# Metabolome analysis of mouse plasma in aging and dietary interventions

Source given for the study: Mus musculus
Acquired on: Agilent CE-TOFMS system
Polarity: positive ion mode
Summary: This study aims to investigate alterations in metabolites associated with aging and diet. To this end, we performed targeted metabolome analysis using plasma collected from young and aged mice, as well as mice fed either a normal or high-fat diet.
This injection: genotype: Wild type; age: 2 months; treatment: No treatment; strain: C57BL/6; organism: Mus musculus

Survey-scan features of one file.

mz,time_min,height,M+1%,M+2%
425.219,48.66,6.7e3,-,-
385.291,48.66,2.7e3,-,-
75.079,48.70,6.2e3,-,-
66.583,48.70,4.9e3,-,-
66.181,48.71,1.3e4,-,-
66.502,48.72,5.4e3,-,-
153.030,48.73,6.9e3,-,-
83.149,48.73,2.8e3,-,-
107.073,48.75,4.1e3,-,-
457.353,48.76,2.9e3,-,-
153.035,48.77,6.3e3,-,-
116.996,48.77,4.9e3,-,-
162.991,48.77,3.8e3,-,-
67.238,48.77,3.1e3,-,-
68.022,48.80,3.9e3,-,-
117.010,48.80,3.0e3,-,-
153.031,48.81,6.1e3,-,-
66.196,48.82,9.7e3,-,-
151.089,48.83,3.9e3,-,-
66.898,48.83,3.5e3,-,-
66.700,48.85,4.3e3,-,-
377.330,48.85,3.5e3,-,-
55.037,48.88,1.1e4,-,-
66.662,48.88,4.2e3,-,-
66.531,48.90,4.9e3,-,-
135.002,48.92,7.4e3,-,-
165.063,48.92,5.8e3,-,-
84.962,48.92,3.4e3,-,-
151.095,48.93,4.1e3,-,-
107.073,48.96,3.9e3,-,-
68.019,48.97,3.8e3,-,-
297.245,48.99,2.8e3,-,-
68.075,49.01,3.1e3,-,-
66.160,49.02,1.3e4,-,-
66.545,49.05,5.1e3,-,-
83.149,49.05,3.0e3,-,-
67.247,49.05,2.8e3,-,-
66.024,49.06,8.8e3,-,-
66.983,49.07,3.4e3,-,-
64.017,49.08,4.1e3,-,-
311.254,49.09,5.2e3,-,-
66.691,49.10,4.5e3,-,-
66.709,49.11,4.1e3,-,-
153.030,49.12,6.8e3,-,-
116.996,49.13,5.9e3,-,-
134.997,49.13,5.8e3,-,-
162.995,49.13,4.5e3,-,-
151.095,49.13,3.7e3,-,-
135.023,49.13,3.0e3,-,-
66.371,49.15,6.3e3,-,-
66.540,49.15,5.0e3,-,-
66.888,49.15,3.5e3,-,-
66.907,49.17,3.5e3,-,-
66.672,49.20,4.4e3,-,-
67.011,49.21,3.1e3,-,-
66.024,49.26,8.6e3,-,-
93.054,49.26,5.8e3,-,-
65.920,49.27,1.0e4,-,-
68.023,49.28,4.1e3,-,-
66.502,49.29,5.3e3,-,-
69.000,49.29,5.0e3,-,-
297.239,49.29,2.7e3,-,-
65.883,49.30,1.1e4,-,-
162.991,49.30,4.2e3,-,-
68.019,49.30,4.0e3,-,-
151.095,49.32,3.9e3,-,-
66.029,49.33,8.7e3,-,-
116.996,49.33,5.5e3,-,-
68.072,49.33,2.8e3,-,-
66.182,49.37,1.2e4,-,-
55.037,49.37,1.1e4,-,-
68.996,49.37,5.4e3,-,-
107.072,49.37,3.7e3,-,-
107.069,49.38,4.1e3,-,-
116.986,49.39,4.4e3,-,-
151.089,49.39,4.0e3,-,-
67.295,49.39,2.6e3,-,-
66.691,49.40,4.4e3,-,-
66.794,49.40,3.7e3,-,-
66.253,49.41,7.7e3,-,-
134.997,49.42,5.0e3,-,-
182.033,49.45,3.0e3,-,-
66.160,49.48,1.3e4,-,-
65.911,49.48,1.0e4,-,-
165.063,49.48,4.6e3,-,-
457.353,49.49,3.0e3,-,-
297.239,49.49,2.8e3,-,-
83.149,49.51,2.7e3,-,-
153.034,49.52,5.9e3,-,-
66.521,49.52,5.2e3,-,-
425.213,49.53,6.8e3,-,-
75.080,49.53,5.7e3,-,-
87.081,49.56,2.8e3,-,-
66.917,49.58,3.4e3,-,-
66.549,49.59,5.0e3,-,-
66.822,49.59,3.7e3,-,-
64.019,49.59,3.3e3,-,-
385.291,49.59,2.7e3,-,-
66.512,49.60,5.0e3,-,-
116.996,49.60,5.0e3,-,-
162.991,49.60,4.4e3,-,-
69.000,49.62,5.0e3,-,-
67.021,49.62,3.2e3,-,-
151.095,49.65,4.1e3,-,-
116.986,49.66,4.3e3,-,-
117.010,49.66,2.7e3,-,-
66.639,49.69,4.5e3,-,-
66.160,49.71,1.3e4,-,-
425.219,49.71,7.1e3,-,-
68.997,49.72,5.6e3,-,-
87.080,49.72,2.7e3,-,-
134.997,49.73,5.2e3,-,-
65.874,49.75,1.1e4,-,-
66.029,49.75,8.8e3,-,-
93.092,49.75,5.3e3,-,-
66.677,49.75,4.1e3,-,-
66.024,49.76,8.6e3,-,-
162.995,49.76,4.2e3,-,-
297.239,49.76,2.8e3,-,-
64.016,49.78,3.3e3,-,-
66.286,49.80,7.1e3,-,-
66.502,49.83,5.4e3,-,-
64.019,49.83,3.6e3,-,-
116.996,49.87,6.3e3,-,-
93.050,49.88,5.2e3,12,-
97.173,49.88,3.9e3,-,-
68.018,49.88,3.7e3,-,-
107.072,49.89,3.3e3,-,-
425.219,49.92,6.8e3,-,-
66.568,49.98,4.8e3,-,-
182.033,49.98,3.1e3,-,-
66.366,49.99,6.1e3,-,-
66.484,49.99,5.4e3,-,-
66.723,49.99,4.1e3,-,-
66.408,50.00,5.9e3,-,-
65.865,50.01,1.1e4,-,-
162.995,50.01,5.1e3,-,-
165.063,50.01,4.9e3,-,-
67.025,50.02,3.2e3,-,-
93.051,50.03,5.6e3,-,-
151.095,50.03,4.2e3,-,-
68.998,50.06,5.8e3,-,-
68.019,50.16,4.1e3,-,-
297.239,50.17,2.7e3,-,-
182.033,50.19,3.0e3,-,-
425.213,50.20,6.9e3,-,-
93.092,50.20,5.1e3,-,-
66.667,50.20,4.3e3,-,-
107.073,50.22,4.1e3,-,-
135.027,50.22,2.8e3,-,-
67.285,50.22,2.7e3,-,-
457.353,50.23,2.8e3,-,-
66.024,50.25,8.8e3,-,-
64.017,50.25,3.9e3,-,-
66.992,50.27,3.2e3,-,-
68.014,50.29,4.1e3,-,-
67.180,50.30,3.4e3,-,-
83.149,50.30,2.6e3,-,-
425.219,50.33,7.0e3,-,-
66.888,50.35,3.5e3,-,-
66.328,50.36,6.8e3,-,-
64.019,50.36,3.7e3,-,-
182.033,50.37,3.1e3,-,-
66.978,50.38,3.4e3,-,-
87.080,50.38,2.8e3,-,-
93.092,50.41,4.9e3,-,-
67.247,50.41,2.8e3,-,-
67.209,50.43,3.1e3,-,-
68.075,50.45,2.9e3,-,-
66.305,50.46,6.9e3,-,-
97.171,50.47,5.3e3,-,-
83.149,50.47,2.9e3,-,-
134.997,50.49,5.1e3,-,-
66.005,50.50,9.1e3,-,-
116.997,50.50,5.7e3,-,-
84.961,50.50,2.8e3,-,-
93.054,50.55,5.3e3,-,-
68.020,50.55,4.2e3,-,-
67.200,50.57,3.2e3,-,-
65.878,50.58,1.1e4,-,-
425.220,50.62,6.8e3,-,-
55.037,50.65,1.2e4,-,-
64.017,50.66,4.1e3,-,-
66.681,50.68,4.1e3,-,-
151.089,50.68,4.0e3,-,-
165.063,50.69,4.7e3,-,-
66.160,50.70,1.3e4,-,-
66.804,50.71,3.7e3,-,-
67.219,50.71,3.0e3,-,-
297.239,50.72,3.0e3,-,-
93.053,50.73,5.4e3,-,-
457.346,50.75,2.6e3,-,-
66.296,50.77,7.1e3,-,-
66.917,50.77,3.5e3,-,-
97.171,50.78,4.2e3,-,-
151.095,50.79,4.3e3,-,-
55.037,50.81,1.1e4,-,-
65.850,50.85,1.2e4,-,-
107.069,50.87,4.1e3,-,-
135.027,50.88,2.7e3,-,-
